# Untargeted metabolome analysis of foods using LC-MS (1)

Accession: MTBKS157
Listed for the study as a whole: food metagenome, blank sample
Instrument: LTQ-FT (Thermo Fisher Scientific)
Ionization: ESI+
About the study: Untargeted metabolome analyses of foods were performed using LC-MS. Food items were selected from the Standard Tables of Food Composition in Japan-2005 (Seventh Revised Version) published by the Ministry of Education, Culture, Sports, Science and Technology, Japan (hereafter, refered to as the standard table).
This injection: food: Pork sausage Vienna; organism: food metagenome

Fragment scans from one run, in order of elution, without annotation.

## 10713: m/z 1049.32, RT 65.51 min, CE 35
large (> 25 %): 555.5339 / 840.6810 / 854.5957 / 877.6903 / 985.5479 / 986.4703 / 988.7705 / 993.0806 / 997.1053 / 997.9884 / 1020.7534 / 1025.1866 | small (≤ 25 %): 532.5264 / 753.7172 / 801.1969 / 803.1852 / 830.5729 / 857.7438 / 872.7657 / 888.5457 / 958.8571 / 1033.2021

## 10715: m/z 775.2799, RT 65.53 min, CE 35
large (> 25 %): 583.4547 / 620.4191 | small (≤ 25 %): 584.2869 / 739.2637 / 757.4613

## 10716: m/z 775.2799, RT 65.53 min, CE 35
large (> 25 %): 584.3182 / 620.3727 / 621.3647 | small (≤ 25 %): 399.4833 / 583.4683 / 585.3182 / 637.1445 / 639.1433 / 715.4100 / 758.2425

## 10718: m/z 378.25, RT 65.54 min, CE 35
large (> 25 %): 332.4047 | small (≤ 25 %): 110.9248 / 141.0436 / 145.0291 / 165.0246 / 206.7704 / 224.1796 / 288.8495 / 295.1341 / 317.2723 / 329.0038 / 329.9698 / 343.3759 / 350.3817 / 360.1327 / 361.2007

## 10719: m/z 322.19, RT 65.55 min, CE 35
large (> 25 %): 290.3227 / 291.0823 / 304.0825 / 305.0772 | small (≤ 25 %): 111.0456 / 149.0551 / 153.9990 / 180.9115 / 188.2165 / 207.0390 / 212.0338 / 214.9805 / 219.0659 / 258.0179 / 261.9573 / 277.1551 / 280.0128 / 285.7367 / 293.0637 / 294.2305 / 306.1346 / 308.2789

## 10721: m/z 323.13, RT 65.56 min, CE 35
large (> 25 %): 161.0690 / 163.0451 / 291.2333 | small (≤ 25 %): 130.9733 / 135.0082 / 137.0896 / 148.9645 / 151.0326 / 168.9408 / 185.0664 / 187.0744 / 199.2157 / 201.2188 / 261.0253 / 263.1205 / 265.1818 / 292.1052 / 293.0933 / 295.1129 / 296.0447 / 305.1976 / 308.2451

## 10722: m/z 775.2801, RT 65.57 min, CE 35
large (> 25 %): 583.3690 / 584.4106 / 620.3825 / 621.3644 | small (≤ 25 %): 585.3865 / 600.7643 / 648.8972 / 735.9044 / 740.2759 / 757.0383 / 758.4075

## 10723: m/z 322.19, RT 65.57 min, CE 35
large (> 25 %): 186.9489 / 234.2766 / 276.0245 / 304.0446 | small (≤ 25 %): 101.9263 / 108.9146 / 138.1270 / 190.9208 / 230.7853 / 235.0894 / 250.2581 / 260.3164 / 263.2179 / 265.1068 / 277.0504 / 281.1872 / 291.2289 / 294.9740 / 305.1035 / 307.2363

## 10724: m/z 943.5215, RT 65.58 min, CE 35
large (> 25 %): 584.5078 / 609.3604 / 650.2144 / 665.5176 / 769.2886 / 896.2916 / 907.0325 / 911.7314 | small (≤ 25 %): 259.1918 / 305.0609 / 514.0405 / 519.8843 / 657.3322 / 692.2713 / 795.7294 / 797.3716 / 841.9951 / 870.9730 / 897.5563

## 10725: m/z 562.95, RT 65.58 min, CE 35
large (> 25 %): 460.9796 / 544.0690 / 545.3110 | small (≤ 25 %): 324.9699 / 341.0260 / 369.4526 / 385.0709 / 409.4476 / 426.7423 / 438.1474 / 450.1348 / 474.3521 / 478.1981 / 481.9807 / 502.9431 / 511.8776 / 517.0126 / 519.1156 / 525.1224 / 526.2018 / 527.3810 / 535.7453

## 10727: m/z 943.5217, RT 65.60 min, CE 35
large (> 25 %): 583.4341 / 639.2027 / 678.9404 / 884.7949 / 924.9966 | small (≤ 25 %): 496.7567 / 504.3527 / 579.4543 / 612.2422 / 616.9034 / 776.4474 / 814.1623 / 870.9818

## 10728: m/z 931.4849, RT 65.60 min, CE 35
large (> 25 %): 555.3854 / 606.3035 / 671.5839 / 764.8565 / 782.4587 / 885.0022 / 895.1332 / 895.9848 | small (≤ 25 %): 448.3835 / 822.4704 / 837.3796 / 913.3832

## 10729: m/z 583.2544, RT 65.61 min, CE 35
large (> 25 %): 297.2468 / 565.4189 | small (≤ 25 %): 209.1514 / 222.1953 / 251.0073 / 269.1696 / 270.0373 / 271.3225 / 299.2078 / 469.8092 / 470.7924 / 510.2661 / 513.1460 / 524.4295 / 539.1452 / 539.8062 / 547.0060 / 555.3206 / 564.2999 / 566.4249 / 567.4263 / 574.0115

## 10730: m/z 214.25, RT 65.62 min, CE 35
large (> 25 %): 84.8878 / 172.8119 / 179.1165 / 196.0105 / 197.1572 | small (≤ 25 %): 70.8889 / 113.1443 / 114.0663 / 123.1175 / 135.1020 / 136.0938 / 140.1046 / 141.1220 / 157.9455 / 159.2064 / 161.2107 / 168.2153 / 186.0595 / 187.2405 / 201.8147

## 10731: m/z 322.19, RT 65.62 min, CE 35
large (> 25 %): 304.1310 | small (≤ 25 %): 113.1021 / 129.0894 / 149.1838 / 193.1917 / 195.2428 / 199.0801 / 209.8941 / 237.1694 / 240.0770 / 254.1190 / 263.2806 / 266.2167 / 281.1627 / 287.1013 / 291.2660 / 295.1490 / 298.6871 / 305.1658 / 307.8044 / 312.8332

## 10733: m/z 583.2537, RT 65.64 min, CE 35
large (> 25 %): 297.2528 / 565.5010 | small (≤ 25 %): 236.9359 / 266.1391 / 269.2569 / 271.1511 / 285.3353 / 299.2229 / 309.3861 / 448.2343 / 449.2569 / 455.2619 / 460.4030 / 489.5523 / 509.4448 / 513.3442 / 524.0517 / 538.7101 / 539.5461 / 540.5004 / 564.4692 / 566.3663

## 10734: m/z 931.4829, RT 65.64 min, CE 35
large (> 25 %): 646.5768 / 676.3323 / 732.3091 / 832.7094 / 846.4492 / 864.0030 / 869.7855 / 888.9424 / 895.5499 / 922.8542 | small (≤ 25 %): 288.7087 / 551.3871 / 593.3778 / 905.3680 / 917.2315

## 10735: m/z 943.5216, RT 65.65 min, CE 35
large (> 25 %): 643.8195 / 692.8362 / 756.9570 / 770.1086 / 884.8345 | small (≤ 25 %): 292.6964 / 603.4639 / 814.5991 / 825.2813 / 858.9515 / 928.6631

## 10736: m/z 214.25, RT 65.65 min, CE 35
large (> 25 %): 161.1106 / 172.8922 / 179.1688 / 196.0859 / 197.1402 | small (≤ 25 %): 84.9272 / 98.9860 / 107.1002 / 121.1359 / 133.1785 / 135.8210 / 157.9039 / 194.2507 / 204.7926

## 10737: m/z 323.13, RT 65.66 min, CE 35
large (> 25 %): 161.0570 / 163.0408 / 291.0061 / 305.1652 | small (≤ 25 %): 110.8476 / 135.0091 / 136.9348 / 149.0609 / 151.1119 / 169.2097 / 175.0118 / 184.9582 / 186.8642 / 193.1871 / 201.1017 / 228.9305 / 263.0945 / 265.3043 / 267.1877 / 275.9542 / 293.1294 / 295.1713

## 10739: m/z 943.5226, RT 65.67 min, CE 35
large (> 25 %): 424.1944 / 671.4030 / 677.3961 / 740.4826 / 780.0627 / 898.5311 / 912.2523 / 926.2172 / 927.3325 | small (≤ 25 %): 474.4309 / 550.1903 / 558.3763 / 817.2839 / 907.9765

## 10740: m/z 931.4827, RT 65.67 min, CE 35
large (> 25 %): 877.5598 / 901.5888 / 914.3954 / 922.5323 | small (≤ 25 %): 351.3402 / 503.5897 / 565.4046 / 647.6075 / 671.2652 / 805.2195 / 834.1263 / 858.8273 / 869.5124 / 892.7077

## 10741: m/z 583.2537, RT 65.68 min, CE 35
large (> 25 %): 297.1796 / 565.3056 | small (≤ 25 %): 208.9828 / 237.1613 / 269.0917 / 298.0957 / 299.0795 / 315.2692 / 325.3728 / 355.1899 / 448.4349 / 480.5117 / 492.5173 / 511.2952 / 521.3599 / 522.4780 / 524.1309 / 539.5026 / 541.4664 / 547.4866 / 566.4280 / 573.3449

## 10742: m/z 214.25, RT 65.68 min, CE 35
large (> 25 %): 172.8512 / 179.0418 / 196.0503 / 197.1546 | small (≤ 25 %): 71.0447 / 99.9611 / 140.8288 / 155.9283 / 157.9733 / 199.1267

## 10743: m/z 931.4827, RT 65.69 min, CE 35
large (> 25 %): 745.0866 / 751.5306 / 770.3959 / 835.0100 / 853.3497 / 878.8622 | small (≤ 25 %): 560.4560 / 574.4549 / 609.6710 / 672.9315 / 685.3854 / 711.7781 / 755.4761 / 798.1810 / 835.8806 / 888.2516 / 895.9996 / 903.9445 / 914.7873

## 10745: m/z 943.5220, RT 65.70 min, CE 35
large (> 25 %): 632.0751 / 666.4183 / 798.0454 / 825.6572 / 911.1389 / 926.7009 | small (≤ 25 %): 457.4171 / 648.0939 / 681.3347 / 736.6880 / 888.2964

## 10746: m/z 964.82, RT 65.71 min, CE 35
large (> 25 %): 871.2009 / 906.9308 / 910.2105 / 918.3248 / 928.5729 / 931.3976 / 947.0737 | small (≤ 25 %): 414.8842 / 488.9518 / 507.2798 / 531.4737 / 656.1911 / 656.9738 / 732.2025 / 743.9979 / 766.9410 / 819.3666 / 824.4417 / 866.1383 / 869.7726

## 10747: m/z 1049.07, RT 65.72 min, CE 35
large (> 25 %): 670.6640 / 743.2451 / 744.3279 / 854.3673 / 896.6512 / 985.4836 / 997.6222 / 1019.7150 / 1020.9889 / 1021.8914 | small (≤ 25 %): 586.4862 / 592.3733 / 801.4213 / 855.7202 / 857.7739 / 914.4489 / 918.3717 / 959.6477 / 981.9121 / 986.5708 / 1024.7035 / 1027.5155

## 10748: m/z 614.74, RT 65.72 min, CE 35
large (> 25 %): 359.2275 / 360.2639 / 462.2768 / 465.3501 / 466.3866 / 568.2490 / 587.4235 / 597.3312 | small (≤ 25 %): 284.0170 / 433.1613 / 449.4819 / 464.4185 / 502.2552 / 529.3176 / 536.4766 / 542.3104 / 555.6298 / 577.4565 / 579.2090 / 596.4694 / 598.8331 / 605.9714

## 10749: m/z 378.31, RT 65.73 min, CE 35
large (> 25 %): 317.1830 / 360.2610 / 361.2418 | small (≤ 25 %): 105.8936 / 112.8920 / 183.2202 / 253.2535 / 265.1542 / 268.0332 / 272.0872 / 303.7291 / 319.1678 / 328.7534 / 337.0747 / 342.2093 / 343.3221 / 347.2139 / 363.2323 / 364.2265

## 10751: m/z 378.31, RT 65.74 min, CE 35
large (> 25 %): 305.3270 / 334.4105 / 360.2027 / 361.2933 | small (≤ 25 %): 122.9639 / 135.0514 / 207.2607 / 217.1805 / 273.3319 / 289.0170 / 293.1948 / 303.1952 / 306.0992 / 309.1721 / 310.9729 / 315.0768 / 319.2656 / 328.9754 / 343.1526 / 364.2642 / 366.4513 / 369.3155

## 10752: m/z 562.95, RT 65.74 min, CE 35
large (> 25 %): 284.1935 / 343.2023 / 344.0597 / 362.1717 / 409.3321 / 485.7903 / 494.5602 / 505.2507 / 544.4510 / 554.3332 / 555.1168 | small (≤ 25 %): 173.8202 / 222.9722 / 237.2023 / 325.0414 / 386.4761 / 400.2380 / 418.2235 / 427.2783 / 469.2397 / 517.3909 / 545.4550

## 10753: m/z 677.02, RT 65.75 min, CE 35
large (> 25 %): 450.3967 / 476.3317 / 478.2657 / 486.1207 / 529.4169 / 554.4269 / 604.1849 / 627.3320 / 630.3060 / 638.0877 / 640.7856 / 644.2452 / 658.5773 / 662.4580 / 667.3260 / 668.6556 | small (≤ 25 %): 495.1365 / 516.4037 / 525.3117 / 581.1855 / 633.3892 / 674.8724

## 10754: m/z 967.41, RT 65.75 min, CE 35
large (> 25 %): 416.4302 / 508.7645 / 766.3412 / 877.0234 / 945.5822 | small (≤ 25 %): 605.7131 / 698.2730 / 767.4670 / 799.4080 / 911.1930 / 922.4253 / 928.8382

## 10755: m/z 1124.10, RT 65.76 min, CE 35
large (> 25 %): 419.6942 / 668.2277 / 1069.4490 / 1094.1079 | small (≤ 25 %): 880.3397 / 908.7600 / 1087.2729

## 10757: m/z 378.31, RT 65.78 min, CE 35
large (> 25 %): 332.3692 | small (≤ 25 %): 305.3029 / 317.3809 / 333.3779 / 334.3902 / 360.3698 / 361.2607

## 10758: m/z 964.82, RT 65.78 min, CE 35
large (> 25 %): 606.9655 / 641.6699 / 726.4423 / 812.7740 / 819.4798 / 835.9344 / 847.7417 / 931.5866 / 932.6866 | small (≤ 25 %): 489.2258 / 490.3438 / 751.5955 / 787.7245 / 796.5913 / 841.0596 / 872.3288 / 900.0203 / 960.4783

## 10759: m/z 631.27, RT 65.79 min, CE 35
large (> 25 %): 478.2906 / 581.3544 / 595.3555 / 599.3130 / 613.3995 | small (≤ 25 %): 299.3505 / 373.3782 / 420.3807 / 460.0760 / 462.2746 / 476.3570 / 480.2208 / 533.1376 / 538.4149 / 539.6785 / 569.4297 / 597.4268 / 601.5508 / 612.7372

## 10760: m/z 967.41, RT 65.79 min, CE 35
large (> 25 %): 679.3422 / 905.8457 / 931.5831 / 945.0942 | small (≤ 25 %): 308.1448 / 490.6794 / 507.4497 / 784.4481 / 917.4910 / 921.8777 / 928.8990 / 949.1868 / 949.8618 / 950.7933

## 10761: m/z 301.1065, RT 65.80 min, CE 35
large (> 25 %): 195.0578 / 213.0642 / 223.0110 / 241.1295 / 251.1457 / 255.0894 / 269.1335 / 283.1422 | small (≤ 25 %): 181.0780 / 197.8722 / 208.0954 / 209.0549 / 210.0444 / 221.0782 / 225.1215 / 226.0995 / 227.1705 / 237.1204 / 238.9687 / 273.1898 / 285.9620 / 287.2507

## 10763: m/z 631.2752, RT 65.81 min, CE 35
large (> 25 %): 478.3251 / 480.1657 / 581.3574 / 599.3939 / 613.2266 | small (≤ 25 %): 299.2528 / 315.0113 / 418.1792 / 460.3746 / 462.1936 / 507.0215 / 538.4051 / 580.7557 / 595.4373 / 608.4860

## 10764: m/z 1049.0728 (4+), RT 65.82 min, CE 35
large (> 25 %): 1315.8749 / 1933.0865 / 1969.6044 / 1976.5009 / 1998.0372 / 1999.4363 | small (≤ 25 %): 877.8776 / 951.6544 / 985.4949 / 1012.5613 / 1021.1385 / 1107.4873 / 1131.0732 / 1169.5038 / 1212.0549 / 1530.9216 / 1918.8292 / 1947.2052 / 1960.2125 / 1961.4862 / 1962.4724 / 1977.1598

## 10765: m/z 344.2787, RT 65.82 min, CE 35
large (> 25 %): 329.1512 | small (≤ 25 %): 183.0735 / 255.9413 / 284.1904 / 285.1230 / 312.1588 / 313.1099 / 314.7148 / 316.2766 / 325.3290 / 326.2328 / 327.1456 / 330.2229

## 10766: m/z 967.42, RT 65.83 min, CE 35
large (> 25 %): 489.4297 / 853.3085 / 863.3572 / 877.9149 / 909.9194 / 911.8843 / 931.2476 / 938.1159 / 948.8755 | small (≤ 25 %): 331.2783 / 429.3033 / 468.5269 / 566.0590 / 620.6906 / 646.8177 / 869.6506

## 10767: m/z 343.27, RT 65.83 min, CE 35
large (> 25 %): 325.2180 / 329.2275 | small (≤ 25 %): 149.1449 / 251.1917 / 255.0908 / 265.0159 / 269.2351 / 283.1966 / 284.1703 / 297.3347 / 300.1175 / 311.3209 / 312.2632 / 313.2649 / 314.2714 / 315.1414 / 316.1275 / 326.1625 / 328.2666

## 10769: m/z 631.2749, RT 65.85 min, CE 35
large (> 25 %): 478.3810 / 480.2352 / 581.3376 / 599.3159 / 613.2000 | small (≤ 25 %): 299.2238 / 460.1651 / 462.4260 / 586.1550 / 595.3604 / 612.3763 / 622.1105

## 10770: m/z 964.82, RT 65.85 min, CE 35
large (> 25 %): 413.2811 / 871.5521 / 879.2224 / 885.4268 / 899.9316 / 906.7477 / 924.0954 / 931.6895 | small (≤ 25 %): 505.8041 / 783.5072 / 802.6073 / 819.4861 / 827.5025 / 840.4014 / 857.2232 / 903.1810 / 928.2895 / 948.8305

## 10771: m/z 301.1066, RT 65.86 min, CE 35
large (> 25 %): 195.1089 / 207.9290 / 209.1738 / 213.0923 / 223.1337 / 241.0984 / 251.0467 / 255.1304 / 269.0767 / 283.1385 | small (≤ 25 %): 148.9652 / 181.1470 / 182.9803 / 205.0482 / 225.1697 / 226.1472 / 226.8563 / 237.1344 / 258.0733 / 268.0620 / 273.2542 / 286.2000

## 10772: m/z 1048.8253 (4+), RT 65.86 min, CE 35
large (> 25 %): 1021.3303 / 1108.0039 / 1968.5216 / 1974.7947 | small (≤ 25 %): 918.6881 / 959.3892 / 997.2936 / 1101.9966 / 1131.2881 / 1132.1140 / 1138.5427 / 1211.8267 / 1213.6816 / 1238.2959 / 1287.4475 / 1316.2435 / 1437.8837 / 1840.5004 / 1845.7880 / 1865.3035 / 1986.9866 / 1989.1403

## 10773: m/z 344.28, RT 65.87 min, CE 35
large (> 25 %): 285.1440 / 326.1816 / 329.1678 | small (≤ 25 %): 183.0671 / 284.2526 / 312.3903 / 313.2790 / 316.2437 / 327.0670 / 330.2637

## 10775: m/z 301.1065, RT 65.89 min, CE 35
large (> 25 %): 195.1116 / 208.0401 / 209.1195 / 213.1357 / 223.0171 / 241.0947 / 251.1291 / 269.1256 / 283.1305 | small (≤ 25 %): 167.0645 / 181.0361 / 211.1809 / 221.0877 / 226.0606 / 227.2162 / 237.0679 / 239.2093 / 255.1761 / 258.0825 / 271.1092 / 273.1601 / 287.2049

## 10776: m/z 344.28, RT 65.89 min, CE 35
large (> 25 %): 285.2483 / 329.1201 | small (≤ 25 %): 183.0000 / 284.2921 / 295.1833 / 309.0312 / 312.2159 / 313.2592 / 316.1121 / 325.3463 / 326.2432 / 327.1848 / 330.1160

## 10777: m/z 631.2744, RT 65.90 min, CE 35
large (> 25 %): 479.3242 / 481.2991 / 582.2658 / 600.2676 / 614.3262 | small (≤ 25 %): 295.7514 / 299.2222 / 300.1260 / 451.2600 / 462.2678 / 463.3734 / 478.1899 / 480.3022 / 532.5479 / 571.0613 / 572.7761 / 581.5023 / 587.4988 / 596.5221 / 599.2233 / 604.3557 / 613.6819

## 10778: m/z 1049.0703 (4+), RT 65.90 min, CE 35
large (> 25 %): 1858.1051 / 1934.7484 / 1958.0902 / 1991.1102 / 1993.6825 / 1995.6877 | small (≤ 25 %): 877.4519 / 985.5728 / 1020.7142 / 1070.2051 / 1107.4470 / 1108.3564 / 1131.4580 / 1169.2391 / 1205.9619 / 1211.8423 / 1316.3923 / 1495.3318 / 1853.3718 / 1938.1033 / 1984.7390 / 1997.6171

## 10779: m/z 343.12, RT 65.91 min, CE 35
large (> 25 %): 325.2402 | small (≤ 25 %): 130.9182 / 149.0591 / 191.1229 / 223.2077 / 255.2658 / 264.7431 / 283.2116 / 284.2626 / 293.2158 / 297.3142 / 300.1381 / 307.2710 / 310.2785 / 311.2062 / 313.3276 / 314.3563 / 315.2367 / 324.3534 / 328.2253 / 329.2502

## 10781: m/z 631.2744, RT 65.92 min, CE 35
large (> 25 %): 478.4221 / 479.2719 / 481.2084 / 581.8496 / 582.4558 / 600.3094 / 614.1957 | small (≤ 25 %): 295.2206 / 299.1285 / 300.2535 / 376.3272 / 419.3029 / 450.1866 / 463.4456 / 480.2186 / 534.5908 / 563.3867 / 588.4415 / 596.3876 / 599.5366 / 613.1503 / 614.9626

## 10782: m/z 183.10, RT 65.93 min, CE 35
large (> 25 %): 150.9647 / 164.9676 | small (≤ 25 %): 129.0189 / 146.8592

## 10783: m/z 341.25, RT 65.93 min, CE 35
large (> 25 %): 323.2210 | small (≤ 25 %): 120.9646 / 150.9696 / 211.2095 / 232.9265 / 245.2348 / 247.2624 / 295.2540 / 299.1709 / 309.1940 / 310.0085 / 324.0155 / 326.1677

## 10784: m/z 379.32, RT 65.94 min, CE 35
large (> 25 %): 332.3761 / 333.3892 | small (≤ 25 %): 305.3469 / 306.3514 / 317.3711 / 334.3434 / 361.2776 / 362.2944

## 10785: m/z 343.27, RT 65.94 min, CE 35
large (> 25 %): 325.2441 / 329.1018 | small (≤ 25 %): 149.0633 / 191.0177 / 251.0859 / 255.0661 / 265.1788 / 283.2302 / 284.2507 / 297.2422 / 300.1472 / 307.3133 / 310.1518 / 311.1531 / 312.1632 / 313.2947 / 314.2359 / 315.1633 / 326.2535
